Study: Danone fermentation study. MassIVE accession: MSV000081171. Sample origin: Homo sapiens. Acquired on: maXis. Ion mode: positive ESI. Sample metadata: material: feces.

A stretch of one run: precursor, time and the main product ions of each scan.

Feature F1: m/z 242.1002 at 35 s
242.1036 100
226.1042 9
212.0604 13
196.0642 14
193.0484 9
165.0893 13
163.0808 11
161.1026 9
138.0582 10
128.0337 10

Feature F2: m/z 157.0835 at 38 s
157.0829 100
145.0378 10
134.0208 9
116.0693 24
112.0756 39
111.0803 6
105.0331 5
97.0188 5
91.0729 6
83.0680 7

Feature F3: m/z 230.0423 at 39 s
230.0401 100
212.0957 13
195.1398 16
187.9780 10
185.1204 14
185.0960 13
153.0542 12
150.0655 17
149.0604 14
146.0766 10

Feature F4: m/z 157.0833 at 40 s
157.0837 100
154.0387 3
148.0502 4
146.0354 3
140.0676 3
136.9358 3
125.0014 2
112.0740 13
97.0663 2
97.0061 3

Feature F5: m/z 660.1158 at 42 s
473.0896 22
471.0767 28
456.1028 29
454.0637 68
453.0598 100
282.0313 86
264.0254 23
256.0451 22
246.0077 20
238.0444 20

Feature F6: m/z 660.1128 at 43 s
561.1295 15
471.0704 27
454.0654 21
453.0612 100
393.0418 16
282.0294 40
264.0212 22
254.0343 26
238.0363 17
162.0538 16

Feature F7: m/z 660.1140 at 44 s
472.0453 10
471.0707 35
454.0553 23
453.0588 100
356.0208 9
282.0274 31
264.0151 14
246.0069 13
236.0237 17
218.0136 10

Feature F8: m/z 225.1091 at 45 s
225.1102 100
212.0308 14
207.0779 16
196.0855 13
162.0451 18
161.0614 10
150.0543 10
147.0506 11
126.0551 19
105.0326 16

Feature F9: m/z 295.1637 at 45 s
295.1641 100
293.1797 7
284.9903 7
280.1184 12
234.1175 10
225.1236 15
219.1590 7
200.1299 8
142.9182 7
86.0842 12

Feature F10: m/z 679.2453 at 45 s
469.0412 9
366.1396 30
365.1378 100
338.1052 17
337.1051 50
233.9854 5

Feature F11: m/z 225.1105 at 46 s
225.1068 100
207.1584 16
192.0485 11
183.0463 9
179.1207 14
156.1028 10
152.0741 17
134.0561 10
126.0421 9
105.0315 11

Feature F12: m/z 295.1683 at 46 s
295.1690 100
280.1121 15
254.9180 8
234.1140 8
225.1213 12
138.0638 9
130.0853 28
124.0788 10
96.0462 9
84.0796 12
